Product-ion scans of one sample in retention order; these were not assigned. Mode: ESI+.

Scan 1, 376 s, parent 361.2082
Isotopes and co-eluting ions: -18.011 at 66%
MZ: 60.0808, 104.1057
RelativeIntensity: 2, 100

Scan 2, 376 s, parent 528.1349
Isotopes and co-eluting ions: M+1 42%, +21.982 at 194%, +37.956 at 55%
MZ: 86.0948, 104.1029, 221.0217, 240.0973, 258.1010, 270.1054, 279.2086, 280.0921, 515.1971, 515.2194, 515.2418
RelativeIntensity: 5, 17, 10, 3, 42, 3, 3, 100, 5, 3, 3

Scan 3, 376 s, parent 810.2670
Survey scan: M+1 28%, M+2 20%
MZ: 104.1086, 296.0682, 361.2180, 553.1677, 810.2791
RelativeIntensity: 3, 52, 4, 100, 43

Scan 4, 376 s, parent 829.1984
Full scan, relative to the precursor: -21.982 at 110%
MZ: 104.1086, 258.1123, 280.0921, 296.0779, 361.2207, 515.2067, 537.1730, 553.1478, 553.1677, 553.1808, 564.1013, 564.1379, 572.0490, 572.0927, 810.2512, 810.2791, 810.3991, 829.2004
RelativeIntensity: 11, 2, 12, 2, 2, 2, 6, 2, 4, 2, 2, 2, 4, 11, 4, 9, 2, 100

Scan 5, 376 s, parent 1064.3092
MZ: 537.1828, 537.2154, 794.3066, 807.1462, 807.1901, 807.2619, 829.1802, 910.3225, 1020.3356, 1064.3033
RelativeIntensity: 5, 10, 10, 5, 20, 15, 5, 5, 5, 100

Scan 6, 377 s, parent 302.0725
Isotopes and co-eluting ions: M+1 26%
MZ: 84.0818, 86.0987, 100.0708, 168.9734, 198.9756, 243.0063, 285.1641
RelativeIntensity: 12, 12, 12, 23, 100, 12, 12

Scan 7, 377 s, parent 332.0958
MZ: 226.0724, 228.0799, 296.0658, 314.0841, 314.0891
RelativeIntensity: 50, 50, 50, 100, 50

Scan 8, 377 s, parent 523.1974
MZ: 104.1029, 122.0716, 240.0994, 240.1234, 248.0486, 266.0790, 266.1042, 280.0968, 310.1195, 355.1676, 369.1693, 369.2071, 464.1100, 464.1282, 464.1585, 523.1923
RelativeIntensity: 9, 9, 18, 9, 9, 9, 18, 18, 100, 9, 9, 18, 46, 28, 18, 46

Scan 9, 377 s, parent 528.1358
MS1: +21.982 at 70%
MZ: 104.1072, 221.0175, 280.0968
RelativeIntensity: 9, 7, 100

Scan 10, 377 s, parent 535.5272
MZ: 278.1131, 280.0898
RelativeIntensity: 50, 100

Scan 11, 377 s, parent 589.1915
MZ: 86.0922, 104.1086, 221.0050, 280.0921, 384.0693, 545.1788
RelativeIntensity: 6, 12, 6, 100, 6, 6

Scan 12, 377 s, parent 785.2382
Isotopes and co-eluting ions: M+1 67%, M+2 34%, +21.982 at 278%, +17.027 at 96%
MZ: 104.1072, 280.0804, 537.1600, 537.1991, 785.2435
RelativeIntensity: 24, 36, 23, 100, 12

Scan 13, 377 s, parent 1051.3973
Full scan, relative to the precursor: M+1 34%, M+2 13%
MZ: 537.1926, 791.7937, 794.2907, 794.3897, 1048.1458
RelativeIntensity: 5, 3, 100, 3, 5

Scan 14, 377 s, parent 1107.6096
MZ: 537.1926, 1051.3373, 1051.3600, 1051.4010, 1051.4283, 1051.4785, 1104.1685
RelativeIntensity: 50, 100, 50, 50, 100, 50, 50

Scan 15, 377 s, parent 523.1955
MZ: 86.0920, 104.1070, 240.0947, 240.1122, 248.0681, 266.0992, 280.0823, 280.1082, 310.1191, 355.1883, 369.1958, 464.1094, 464.1578, 523.1882
RelativeIntensity: 25, 50, 50, 50, 50, 50, 25, 50, 100, 25, 25, 100, 25, 75

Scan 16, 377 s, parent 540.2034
MZ: 89.0600, 104.1041, 133.0889, 221.0214, 222.0148, 223.0168, 224.0231, 258.1142, 280.0894, 280.1082, 281.0992, 281.1274, 282.0872, 282.1108, 282.1273, 283.0486, 283.0770, 283.1006, 463.1442, 522.1827, 522.2116
RelativeIntensity: 20, 20, 20, 20, 40, 20, 20, 20, 100, 60, 60, 40, 60, 40, 20, 20, 20, 100, 20, 40, 20

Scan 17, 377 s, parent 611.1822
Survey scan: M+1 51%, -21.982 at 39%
MZ: 104.1056, 221.0193, 279.2363, 280.0964, 296.0605, 296.0702, 354.0293, 354.0822, 354.0927, 355.0638, 356.0495, 356.0760, 561.1473, 611.1850
RelativeIntensity: 17, 11, 11, 100, 11, 6, 6, 6, 6, 6, 6, 11, 6, 22

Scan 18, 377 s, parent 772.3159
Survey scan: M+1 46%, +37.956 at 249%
MZ: 258.0961, 258.1029, 280.0776, 361.2201, 515.0751, 515.2155
RelativeIntensity: 20, 20, 10, 10, 10, 100

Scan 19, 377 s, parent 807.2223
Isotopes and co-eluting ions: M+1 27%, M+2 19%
MZ: 104.0998, 207.2095, 258.1142, 280.0964, 280.1105, 361.1988, 506.1209, 506.1525, 515.1964, 515.2314, 537.1918, 537.2048, 545.1517, 545.1812, 550.1074, 634.1763, 634.2153, 634.2365, 653.1781, 653.2248, 763.1905, 763.2177, 789.2166, 807.2168
RelativeIntensity: 9, 3, 9, 19, 3, 6, 15, 12, 6, 6, 21, 27, 6, 6, 28, 3, 6, 3, 3, 6, 6, 12, 6, 100

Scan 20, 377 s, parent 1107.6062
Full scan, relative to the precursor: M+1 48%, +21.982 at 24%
MZ: 807.2168, 850.2963, 1104.1528, 1104.2369, 1107.6062
RelativeIntensity: 1, 1, 1, 1, 100

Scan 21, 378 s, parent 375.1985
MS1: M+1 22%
MZ: 60.0491, 70.0610, 74.0567, 74.0639, 104.1041, 112.0841, 115.0853, 116.0673, 130.0490, 155.0852, 158.0956, 165.0543, 172.1038, 175.1088, 175.1311, 183.0838, 189.1376, 200.0928, 241.1323, 297.1447, 323.1383, 340.1443, 357.1880
RelativeIntensity: 33, 33, 33, 67, 33, 33, 67, 67, 33, 33, 100, 33, 67, 100, 67, 33, 33, 33, 33, 33, 33, 33, 33

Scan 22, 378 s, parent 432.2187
MZ: 70.0622, 89.0626, 104.1070, 129.0989, 133.0824, 175.1162, 177.1060, 258.1074
RelativeIntensity: 6, 6, 30, 6, 6, 6, 6, 100

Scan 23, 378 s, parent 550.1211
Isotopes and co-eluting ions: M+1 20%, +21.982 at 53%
MZ: 86.0959, 104.1099, 112.0469, 184.0776, 221.0151, 249.0207, 258.1142, 258.1300, 280.0870, 293.0049, 377.0974, 506.1051, 506.1525, 550.1140
RelativeIntensity: 3, 26, 5, 3, 29, 3, 31, 13, 100, 3, 3, 3, 3, 8

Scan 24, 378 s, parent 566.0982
MZ: 86.0920, 104.1027, 221.0067, 236.9868, 237.0063, 258.1119, 280.0847, 296.0653, 476.9878, 506.7502, 508.2507, 515.7706, 516.2845, 564.0504, 566.0947
RelativeIntensity: 15, 44, 15, 15, 15, 29, 59, 100, 15, 15, 15, 15, 29, 15, 29

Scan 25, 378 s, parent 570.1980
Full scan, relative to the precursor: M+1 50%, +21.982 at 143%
MZ: 221.0109, 280.0894, 280.1176, 371.2290, 371.2506, 570.1978
RelativeIntensity: 25, 100, 25, 25, 25, 25

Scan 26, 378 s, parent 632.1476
MZ: 153.9969, 160.0381, 176.0696, 235.0245, 258.1074, 258.1255, 258.1367, 280.0894, 281.0214, 295.0893, 298.0222, 298.0562, 298.0804, 335.0914, 335.1145, 370.0846, 375.1897, 384.0522, 384.0852, 453.0956, 473.1042, 483.1023
RelativeIntensity: 9, 18, 9, 9, 55, 28, 18, 37, 9, 9, 18, 56, 9, 9, 18, 18, 37, 18, 9, 9, 100, 9

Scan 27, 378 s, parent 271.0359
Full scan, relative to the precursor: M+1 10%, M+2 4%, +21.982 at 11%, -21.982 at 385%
MZ: 70.0682, 125.0770, 241.7287, 241.9385, 242.2315, 243.9162, 244.1489, 244.7333, 244.7509, 244.9862, 245.7302, 245.8073
RelativeIntensity: 50, 50, 100, 50, 50, 50, 50, 50, 50, 100, 50, 50

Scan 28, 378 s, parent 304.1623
MZ: 60.0416, 69.0719, 70.0670, 86.0935, 102.0541, 112.0917, 115.0885, 116.0629, 116.0735, 158.0817, 158.0941, 175.1183, 181.1062, 227.1047, 286.1307
RelativeIntensity: 33, 33, 67, 33, 33, 33, 33, 33, 67, 100, 67, 33, 33, 33, 33

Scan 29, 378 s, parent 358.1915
MZ: 70.0682, 84.0753, 86.0961, 102.0570, 129.0991, 130.0957, 130.1053, 183.1506, 245.1028, 261.1440, 341.0862
RelativeIntensity: 100, 16, 49, 16, 16, 16, 16, 32, 16, 16, 16

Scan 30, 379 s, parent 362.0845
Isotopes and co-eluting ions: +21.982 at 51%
MZ: 71.0727, 74.0544, 86.0948, 104.1043, 105.1103, 122.9847, 124.9937, 135.0121, 166.0562, 167.0555, 179.0095, 184.0703, 198.9696, 198.9776, 215.1284, 221.0217, 228.9614, 228.9805, 236.0946, 266.0996, 266.9874, 280.0803, 284.9885, 314.0442, 316.1470, 344.0694, 344.0929, 362.0891
RelativeIntensity: 30, 15, 100, 60, 30, 15, 30, 45, 30, 15, 45, 30, 45, 15, 15, 75, 15, 30, 15, 45, 91, 15, 60, 15, 15, 75, 60, 30

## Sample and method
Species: Homo sapiens
Mass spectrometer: ABI Sciex 6600 TripleTOF
Run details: material: Cultured cells; genotype: wild type; strain: PLC/PRF/5 (PLC) hepatocellular carcinoma cell line; chromatography: HILIC; ACQUITY UPLC BEH Amide (100 x 2.1mm,1.7um)
Dataset: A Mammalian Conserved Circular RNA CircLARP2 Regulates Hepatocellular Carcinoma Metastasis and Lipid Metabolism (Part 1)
